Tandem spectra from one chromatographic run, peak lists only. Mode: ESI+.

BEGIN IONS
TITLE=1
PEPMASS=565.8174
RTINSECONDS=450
399.100 2
409.135 3
425.090 2
485.169 4
501.144 3
503.121 3
513.126 9
529.090 9
530.124 5
531.101 85
546.100 3
547.117 21
548.123 6
549.094 100
END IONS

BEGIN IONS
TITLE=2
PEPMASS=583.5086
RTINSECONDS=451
425.122 45
426.125 8
501.100 5
502.138 3
511.123 3
519.160 6
529.111 100
530.113 32
531.116 4
537.132 6
547.100 94
548.063 32
549.114 29
563.082 7
564.090 7
565.067 99
566.066 24
567.059 26
END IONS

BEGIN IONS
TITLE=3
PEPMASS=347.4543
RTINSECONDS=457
173.124 5
197.115 4
211.115 10
227.124 4
229.159 5
231.175 11
239.106 8
257.134 100
258.129 18
265.121 6
269.212 10
275.141 16
283.163 4
293.190 10
311.169 64
312.119 13
329.146 64
330.129 9
END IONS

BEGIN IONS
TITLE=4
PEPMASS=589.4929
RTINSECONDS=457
279.177 6
399.284 15
401.322 9
413.380 18
414.251 6
417.225 6
431.340 17
432.257 7
455.425 7
471.344 6
473.272 6
499.475 6
535.385 9
553.394 28
554.396 16
571.017 6
571.385 100
572.435 23
END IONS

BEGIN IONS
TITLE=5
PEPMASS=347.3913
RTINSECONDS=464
171.043 5
211.137 7
213.134 6
227.122 5
231.157 11
239.137 8
257.129 88
258.124 15
265.170 9
269.152 6
271.136 4
275.090 7
283.173 7
293.173 14
311.162 100
312.185 14
329.160 81
330.183 13
END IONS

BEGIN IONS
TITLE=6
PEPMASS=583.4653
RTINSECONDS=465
511.112 6
512.080 3
529.117 38
530.101 18
531.101 3
547.082 47
548.098 18
549.140 2
565.070 100
566.040 25
END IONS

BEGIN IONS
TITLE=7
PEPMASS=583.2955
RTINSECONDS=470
501.090 2
511.086 3
512.155 2
529.137 34
530.154 20
537.110 4
545.140 6
546.193 4
547.087 86
548.101 31
549.076 3
563.115 8
564.157 5
565.092 100
565.719 3
566.079 24
567.056 4
END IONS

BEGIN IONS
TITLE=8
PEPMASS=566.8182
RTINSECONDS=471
513.162 3
529.067 7
530.099 2
531.084 18
532.043 7
547.094 17
548.142 5
549.113 100
550.073 30
END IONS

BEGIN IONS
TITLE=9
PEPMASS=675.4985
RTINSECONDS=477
223.002 11
225.118 24
251.130 12
255.112 24
265.143 25
268.922 11
275.224 18
283.148 49
293.152 46
308.147 10
311.197 100
312.228 33
329.223 97
330.161 9
657.086 42
657.349 35
657.648 13
658.177 21
END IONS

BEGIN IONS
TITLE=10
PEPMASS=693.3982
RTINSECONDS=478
243.154 12
255.180 9
265.262 15
283.220 16
301.254 10
311.139 71
312.148 14
329.185 100
330.201 32
347.213 10
657.214 25
658.252 10
674.539 15
674.880 55
675.195 73
675.741 22
675.959 34
676.263 35
END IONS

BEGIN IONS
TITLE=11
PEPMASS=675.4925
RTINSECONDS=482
209.120 13
223.117 14
225.194 9
227.088 14
237.235 9
251.125 9
265.187 27
283.195 28
293.163 25
311.171 100
312.199 24
329.184 61
330.135 13
639.295 21
640.291 12
657.306 36
657.832 9
658.227 26
END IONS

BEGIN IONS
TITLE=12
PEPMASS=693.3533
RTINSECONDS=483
265.150 29
283.260 19
293.167 24
311.163 92
312.200 24
329.165 96
330.195 35
347.206 18
348.122 13
656.889 28
657.211 61
658.125 17
674.435 39
675.091 100
675.366 27
675.656 23
675.982 54
676.242 21
END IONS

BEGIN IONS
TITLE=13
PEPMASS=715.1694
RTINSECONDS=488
331.224 2
333.158 2
349.129 5
350.148 6
351.153 9
367.141 3
368.185 3
369.162 16
679.333 2
694.448 5
695.018 3
695.449 8
696.294 100
697.237 43
698.291 3
END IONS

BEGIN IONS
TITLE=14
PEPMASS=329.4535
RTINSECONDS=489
159.128 3
209.123 7
223.113 4
225.161 12
226.128 4
227.056 6
241.127 4
243.140 4
251.138 3
255.136 4
265.167 12
269.182 4
275.191 4
283.187 13
293.143 14
294.067 3
311.141 100
312.178 19
END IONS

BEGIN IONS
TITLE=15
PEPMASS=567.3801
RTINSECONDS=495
513.085 2
531.105 24
532.116 9
549.103 100
550.073 37
551.093 7
END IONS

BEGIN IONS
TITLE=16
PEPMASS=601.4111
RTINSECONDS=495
257.054 8
274.070 27
275.070 42
276.126 12
282.161 9
292.091 49
310.220 22
311.201 8
316.107 8
397.174 9
466.108 8
468.301 13
496.266 33
566.269 13
573.224 21
583.232 98
584.193 100
585.262 18
END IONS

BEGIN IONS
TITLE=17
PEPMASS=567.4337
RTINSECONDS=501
513.080 4
531.091 29
532.077 14
549.109 100
550.108 30
551.042 7
END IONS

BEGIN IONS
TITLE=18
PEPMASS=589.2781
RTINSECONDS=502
296.085 14
401.172 19
435.116 18
439.029 25
454.804 22
465.100 96
466.114 39
500.053 18
509.053 18
524.959 17
529.524 14
545.116 14
549.023 15
553.204 42
560.084 16
571.088 100
572.032 24
573.041 33
END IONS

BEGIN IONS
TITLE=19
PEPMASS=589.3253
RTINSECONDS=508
423.119 39
424.014 11
439.051 22
440.086 10
449.078 59
449.984 10
465.137 28
525.092 20
526.189 9
543.082 41
552.984 12
557.103 9
560.101 9
569.026 10
570.098 22
571.052 100
572.053 26
573.001 12
END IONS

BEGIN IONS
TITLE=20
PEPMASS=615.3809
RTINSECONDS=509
288.083 14
296.120 7
306.081 16
314.968 8
454.302 7
455.096 14
456.069 22
457.022 7
466.187 7
570.183 6
571.277 37
572.206 13
587.047 12
595.980 7
596.293 8
597.180 100
598.219 34
599.172 8
END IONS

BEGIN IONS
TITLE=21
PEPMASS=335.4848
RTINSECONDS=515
151.024 4
153.102 4
163.155 3
205.086 4
207.016 100
208.068 3
216.979 4
259.178 4
275.132 3
277.141 4
291.166 4
299.013 3
303.113 8
304.094 3
307.037 3
317.184 90
318.127 20
319.898 5
END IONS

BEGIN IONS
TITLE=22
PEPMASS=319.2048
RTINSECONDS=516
121.041 5
137.124 5
167.102 4
190.003 8
191.016 9
193.021 28
194.025 3
210.984 17
217.050 24
231.112 4
257.044 100
258.069 13
258.996 6
288.048 48
289.010 11
299.191 4
300.162 4
301.041 3
END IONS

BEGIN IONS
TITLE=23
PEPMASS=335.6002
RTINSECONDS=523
159.179 9
166.085 7
171.147 6
187.928 10
188.809 6
195.085 16
207.072 49
223.108 6
224.959 9
256.247 7
257.059 6
263.115 6
289.155 10
299.148 9
303.111 6
316.074 10
317.191 100
319.184 28
END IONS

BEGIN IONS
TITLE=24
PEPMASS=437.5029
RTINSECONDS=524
170.992 8
201.200 7
225.069 9
255.135 8
263.173 8
267.165 35
283.205 12
284.132 23
303.075 100
304.075 8
331.057 8
379.244 10
391.290 11
401.186 11
407.102 20
418.159 14
419.195 46
421.229 14
END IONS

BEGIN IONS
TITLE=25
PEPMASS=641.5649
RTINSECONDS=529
224.129 2
270.029 3
288.062 12
289.030 3
306.047 9
336.167 4
354.138 3
423.211 4
480.213 4
492.229 5
493.225 2
596.323 2
597.226 24
598.302 7
623.230 100
624.215 36
625.231 9
END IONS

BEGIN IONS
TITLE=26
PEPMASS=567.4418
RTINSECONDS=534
513.128 8
514.037 4
531.100 75
532.084 27
533.072 6
549.089 100
550.057 25
551.129 5
END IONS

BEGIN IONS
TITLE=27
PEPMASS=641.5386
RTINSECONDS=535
288.063 16
289.065 4
306.056 14
336.209 5
423.214 5
480.271 6
481.122 4
492.313 8
493.212 3
536.214 3
596.244 3
597.244 27
598.224 9
606.085 2
613.148 5
623.232 100
624.224 34
625.217 7
END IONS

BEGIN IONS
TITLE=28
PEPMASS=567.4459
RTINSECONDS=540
485.157 2
513.117 7
514.146 2
531.079 77
532.046 27
533.095 9
548.188 3
549.102 100
550.072 31
551.083 7
END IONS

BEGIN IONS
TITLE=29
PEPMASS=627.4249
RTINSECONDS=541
209.225 16
272.048 16
273.067 13
290.072 38
310.223 8
338.258 27
377.253 18
378.172 29
498.299 8
499.344 7
522.238 10
582.210 24
583.318 8
599.349 8
608.269 27
609.221 35
610.229 100
611.244 41
END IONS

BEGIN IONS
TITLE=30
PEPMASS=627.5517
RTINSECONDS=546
185.045 9
226.222 5
272.091 8
273.079 11
290.100 9
292.196 5
338.215 21
339.241 5
356.223 8
481.289 4
522.268 14
523.236 7
582.277 18
583.259 11
609.284 14
610.218 100
611.188 28
612.257 7
END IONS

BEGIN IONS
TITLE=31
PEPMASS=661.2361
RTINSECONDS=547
211.138 2
215.152 4
227.164 3
257.177 3
267.198 7
295.166 5
311.244 2
313.193 58
314.209 9
329.207 5
330.148 3
331.135 12
615.299 2
633.243 2
641.335 6
642.243 100
643.196 39
644.240 9
END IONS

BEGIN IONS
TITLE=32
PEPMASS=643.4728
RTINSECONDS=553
288.095 10
290.093 11
306.060 7
310.219 7
317.249 25
332.113 7
338.244 12
348.143 8
349.196 38
350.217 7
494.278 7
583.304 6
599.300 17
609.254 7
615.253 8
625.291 94
626.266 35
627.271 100
END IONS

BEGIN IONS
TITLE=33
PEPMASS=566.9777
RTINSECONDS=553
217.073 3
257.068 3
423.137 7
441.128 5
501.053 3
503.102 4
504.087 3
505.133 3
513.091 6
514.099 4
521.058 3
529.056 5
531.076 78
532.107 25
547.073 69
548.096 26
549.072 100
550.052 29
END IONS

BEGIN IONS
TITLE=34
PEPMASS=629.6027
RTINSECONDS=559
257.082 11
274.063 21
275.035 37
292.094 40
293.066 8
310.211 8
338.201 21
425.190 15
494.248 9
496.219 14
524.293 18
542.214 14
585.274 8
601.285 16
602.293 11
611.268 82
612.256 100
613.207 15
END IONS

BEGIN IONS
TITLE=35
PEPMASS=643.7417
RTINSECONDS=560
226.164 3
269.121 2
288.068 19
289.046 2
306.059 8
338.180 5
425.224 5
443.319 3
482.264 5
494.300 5
538.168 3
598.245 2
599.282 27
600.258 8
615.256 2
625.254 100
626.232 37
627.212 5
END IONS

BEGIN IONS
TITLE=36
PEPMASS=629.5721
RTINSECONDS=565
256.971 6
274.042 20
275.038 29
276.101 8
292.104 36
293.116 10
316.053 8
338.158 13
356.189 11
357.184 6
425.269 20
496.322 11
524.207 29
542.148 8
601.256 20
611.263 100
612.251 83
613.261 14
END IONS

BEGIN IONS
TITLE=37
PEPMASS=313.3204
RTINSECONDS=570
171.054 11
173.123 13
197.155 12
199.109 13
211.103 18
213.121 21
225.169 22
227.150 38
228.109 32
231.096 19
239.120 14
243.116 13
253.130 27
257.106 20
267.189 100
268.192 13
277.176 14
295.177 47
END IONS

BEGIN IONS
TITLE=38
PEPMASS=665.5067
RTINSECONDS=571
196.954 5
309.045 6
328.107 15
360.162 20
361.267 7
443.162 9
461.123 6
504.115 12
516.220 27
517.289 7
534.226 100
535.182 50
536.344 6
548.119 5
560.255 24
621.318 34
638.269 9
647.189 9
END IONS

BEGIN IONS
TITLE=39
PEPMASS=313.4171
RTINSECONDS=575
171.109 15
173.121 15
197.075 9
199.089 11
211.156 20
213.125 10
225.109 15
227.156 36
228.144 29
231.094 13
239.121 14
243.057 12
253.124 18
257.120 17
267.169 100
268.179 21
277.150 12
295.161 50
END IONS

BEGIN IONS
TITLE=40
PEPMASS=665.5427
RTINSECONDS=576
328.030 11
335.061 7
360.228 18
361.174 5
443.199 15
461.227 8
504.214 11
516.236 32
517.233 10
534.259 100
535.235 33
536.184 5
560.220 18
561.157 5
621.271 22
622.270 7
637.231 5
647.260 9
END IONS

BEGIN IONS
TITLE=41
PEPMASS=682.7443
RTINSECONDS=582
239.977 4
309.001 3
313.183 3
327.007 68
328.008 9
333.127 3
351.153 5
353.186 42
360.229 5
377.218 100
378.203 20
464.303 11
465.254 4
492.258 14
493.195 5
663.256 12
664.237 24
665.238 7
END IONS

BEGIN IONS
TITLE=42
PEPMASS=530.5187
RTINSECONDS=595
157.053 13
158.056 8
175.058 65
176.087 4
226.196 6
328.187 4
356.187 100
357.208 14
512.238 9
513.218 3
END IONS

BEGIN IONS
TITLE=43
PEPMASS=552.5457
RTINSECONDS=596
197.035 42
198.004 10
208.005 9
223.117 2
308.991 3
326.037 8
350.202 12
351.216 7
360.178 4
364.125 3
378.178 100
379.251 20
382.110 29
383.164 9
459.907 3
533.118 11
534.215 2
535.257 3
END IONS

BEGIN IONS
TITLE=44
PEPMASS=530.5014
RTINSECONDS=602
157.064 6
158.038 5
175.077 58
176.077 5
226.169 2
328.243 6
356.204 100
357.205 13
384.094 3
427.180 4
438.119 2
454.231 2
483.112 2
511.180 4
511.433 2
512.285 14
513.352 3
514.326 4
END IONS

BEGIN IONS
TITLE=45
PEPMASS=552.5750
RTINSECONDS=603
197.058 4
208.047 2
378.203 12
379.212 3
382.103 5
515.142 6
516.142 4
533.134 100
534.120 35
535.118 10
536.320 2
END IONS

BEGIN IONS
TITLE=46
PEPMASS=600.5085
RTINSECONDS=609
172.100 4
175.073 11
259.061 5
263.047 15
310.090 5
338.208 9
398.088 4
412.300 4
426.153 22
455.180 4
483.236 8
525.412 8
565.434 4
571.209 17
581.193 7
582.290 100
583.423 55
584.392 29
END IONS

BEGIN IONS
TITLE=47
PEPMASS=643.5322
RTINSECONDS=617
277.251 4
288.056 15
289.035 3
306.070 12
338.193 9
425.175 3
482.189 3
494.285 8
495.264 2
597.300 3
598.224 4
599.270 23
600.286 6
615.347 3
624.488 7
625.255 100
626.261 34
627.254 7
END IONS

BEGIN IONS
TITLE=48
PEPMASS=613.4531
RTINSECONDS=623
209.165 18
226.238 25
259.049 76
260.044 21
276.087 100
280.046 16
316.115 18
338.155 64
356.165 56
357.212 25
409.201 45
496.310 57
524.229 72
542.207 68
543.203 31
585.251 42
595.237 29
596.272 22
END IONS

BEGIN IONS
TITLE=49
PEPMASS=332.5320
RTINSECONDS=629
227.106 6
240.245 100
241.243 16
267.147 3
295.219 6
313.189 44
314.158 6
END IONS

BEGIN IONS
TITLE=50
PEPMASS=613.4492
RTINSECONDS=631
226.212 24
259.054 67
276.135 46
314.964 60
334.133 55
338.132 74
355.979 31
356.251 73
409.318 45
496.258 54
524.222 35
525.178 38
542.225 67
569.371 38
585.280 45
594.262 53
595.235 95
596.236 100
END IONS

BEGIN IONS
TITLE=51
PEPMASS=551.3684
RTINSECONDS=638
515.116 12
516.127 4
533.105 100
534.056 31
535.100 6
END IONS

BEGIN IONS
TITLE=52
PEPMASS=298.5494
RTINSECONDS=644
156.959 2
178.209 21
197.833 3
244.146 5
261.084 19
279.202 100
283.929 4
END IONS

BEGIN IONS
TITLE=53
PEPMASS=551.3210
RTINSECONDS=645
236.966 4
239.047 3
343.153 7
344.181 7
345.147 3
393.182 15
394.146 10
395.188 7
396.174 2
425.175 5
426.016 3
515.081 15
516.128 4
532.126 7
533.095 100
534.111 31
END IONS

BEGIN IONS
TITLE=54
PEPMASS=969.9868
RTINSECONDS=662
533.209 3
543.224 6
544.234 3
561.184 55
562.173 15
579.148 100
580.168 22
735.329 3
951.521 11
952.516 8
END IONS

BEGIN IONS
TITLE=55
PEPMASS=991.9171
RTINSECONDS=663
454.181 17
532.165 19
601.193 23
602.179 8
711.412 14
712.354 9
739.405 20
798.458 12
814.509 8
826.457 23
827.430 14
844.430 100
845.447 46
846.478 10
961.551 16
973.519 31
974.486 34
975.469 9
END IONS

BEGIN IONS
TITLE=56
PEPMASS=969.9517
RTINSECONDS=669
543.093 2
561.200 54
562.160 9
579.196 100
580.186 15
951.496 13
952.499 8
963.432 3
964.438 3
END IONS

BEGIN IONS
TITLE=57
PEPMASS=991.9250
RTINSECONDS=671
454.162 17
532.183 16
601.170 30
711.401 17
712.456 20
759.301 26
798.411 19
826.409 25
827.454 28
844.433 100
845.426 37
909.412 22
927.379 29
961.468 14
971.426 13
973.500 43
974.527 43
975.470 16
END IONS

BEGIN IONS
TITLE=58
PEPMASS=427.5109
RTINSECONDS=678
147.131 9
175.091 9
239.069 8
249.107 8
267.159 16
283.161 9
285.163 24
307.162 9
313.196 9
339.172 10
365.174 33
366.173 22
381.315 9
391.313 16
407.248 8
408.306 22
409.278 100
410.279 26
END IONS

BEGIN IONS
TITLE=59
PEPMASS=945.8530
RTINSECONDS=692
543.194 4
561.169 55
562.122 9
579.159 100
580.148 17
627.212 4
711.338 3
927.524 13
928.530 6
END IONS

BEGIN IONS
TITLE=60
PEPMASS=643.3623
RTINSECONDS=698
270.072 4
288.035 17
289.016 3
306.066 12
338.174 4
425.207 4
482.328 6
494.233 10
538.229 3
598.159 4
599.273 25
600.281 7
615.182 3
616.165 2
624.405 3
625.266 100
626.239 37
627.203 6
END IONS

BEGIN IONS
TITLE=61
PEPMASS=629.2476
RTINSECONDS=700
255.120 7
273.996 10
275.010 17
292.118 21
310.075 6
311.067 8
313.176 8
338.191 10
356.152 8
412.348 5
425.197 6
524.241 13
584.193 5
585.267 11
588.184 6
610.350 46
611.295 100
612.283 49
END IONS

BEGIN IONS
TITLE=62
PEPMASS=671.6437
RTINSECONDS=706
236.097 3
278.005 2
279.015 3
280.958 3
295.024 6
299.039 3
309.120 3
310.040 68
310.999 13
311.129 3
332.111 3
341.046 100
342.034 19
353.172 6
393.660 3
610.072 3
627.217 14
628.250 4
END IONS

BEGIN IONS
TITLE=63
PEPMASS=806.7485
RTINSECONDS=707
266.077 12
267.149 3
284.115 5
384.166 97
385.145 18
386.178 4
402.166 6
545.210 39
546.197 10
645.261 100
646.242 35
647.213 7
END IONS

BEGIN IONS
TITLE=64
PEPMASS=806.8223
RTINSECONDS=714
266.103 10
267.106 3
284.116 4
285.136 2
384.164 83
385.155 18
386.166 4
402.116 4
403.199 2
545.212 34
546.190 12
547.192 3
645.243 100
646.233 27
647.283 6
787.426 2
END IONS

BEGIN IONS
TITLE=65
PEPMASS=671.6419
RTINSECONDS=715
276.026 11
310.020 71
311.027 9
332.121 13
333.145 9
341.036 100
342.065 11
352.176 9
353.059 9
610.150 8
610.762 15
611.177 10
627.274 19
651.685 22
652.400 31
653.406 26
654.338 12
655.256 8
END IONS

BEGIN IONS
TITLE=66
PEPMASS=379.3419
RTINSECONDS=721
145.104 42
159.154 19
171.154 18
185.119 24
199.114 31
201.114 19
213.192 21
239.165 23
253.167 99
254.224 21
255.202 25
267.179 19
281.184 21
283.239 17
293.194 16
295.205 79
309.229 100
310.258 16
END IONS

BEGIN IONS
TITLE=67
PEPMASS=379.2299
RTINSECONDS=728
145.110 19
157.093 56
158.090 14
159.121 64
171.069 100
183.127 19
185.066 18
197.120 38
199.080 16
251.138 30
253.152 76
255.190 18
293.178 40
294.234 17
295.185 28
309.218 25
348.248 41
360.245 17
END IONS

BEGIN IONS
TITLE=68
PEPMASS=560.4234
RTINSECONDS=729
199.172 14
237.985 21
285.114 15
306.102 29
308.088 69
348.194 28
381.238 16
383.295 21
391.253 43
393.362 18
401.316 33
409.250 47
410.259 19
427.271 90
428.273 22
514.212 19
542.258 100
543.230 41
END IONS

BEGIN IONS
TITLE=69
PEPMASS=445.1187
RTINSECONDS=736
193.077 7
257.151 12
285.166 13
303.182 14
310.122 7
317.221 16
318.252 6
325.211 6
365.338 11
381.252 10
383.346 14
385.309 11
391.300 7
409.303 27
410.300 7
425.296 12
427.306 100
428.327 23
END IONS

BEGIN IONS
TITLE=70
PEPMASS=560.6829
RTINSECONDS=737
267.192 26
308.054 27
329.155 21
365.259 21
391.245 38
393.317 29
427.337 70
428.235 41
457.321 24
469.228 21
513.105 21
515.156 65
516.162 32
540.917 25
541.252 31
542.285 100
543.323 37
544.214 22
END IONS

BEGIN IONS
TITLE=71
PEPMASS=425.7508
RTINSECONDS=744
255.114 20
265.162 21
284.321 100
285.196 34
301.054 24
310.028 28
310.172 16
311.195 19
313.200 24
315.163 32
355.235 16
381.302 35
391.296 37
406.222 19
407.259 56
408.391 20
409.282 54
421.897 17
END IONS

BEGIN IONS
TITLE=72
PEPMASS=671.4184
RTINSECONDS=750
220.089 5
236.015 5
278.048 4
279.112 3
282.897 2
295.018 4
298.007 3
299.005 19
310.041 100
311.037 32
312.062 5
341.017 19
341.963 3
366.773 3
394.897 3
END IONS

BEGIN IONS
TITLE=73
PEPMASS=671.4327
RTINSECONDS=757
220.010 3
236.026 8
278.043 5
281.022 4
292.066 3
295.008 7
298.039 2
299.028 14
310.047 100
311.028 29
312.099 4
326.015 3
341.029 29
341.973 6
353.239 8
651.761 3
END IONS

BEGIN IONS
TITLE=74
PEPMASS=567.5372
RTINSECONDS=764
211.130 5
221.046 5
253.176 6
267.198 10
277.166 18
295.156 10
313.186 7
335.179 9
381.191 7
399.207 77
400.224 24
421.254 4
423.234 27
424.254 10
479.204 100
480.216 30
481.273 7
509.211 9
END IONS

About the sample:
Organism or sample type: Fungi
Acquired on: amaZon X
Preparation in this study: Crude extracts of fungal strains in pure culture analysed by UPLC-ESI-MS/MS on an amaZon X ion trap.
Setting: root endosphere isolate
Material: crude extract of pure fungal culture
Method: UPLC-ESI-MS/MS, amaZon X
Data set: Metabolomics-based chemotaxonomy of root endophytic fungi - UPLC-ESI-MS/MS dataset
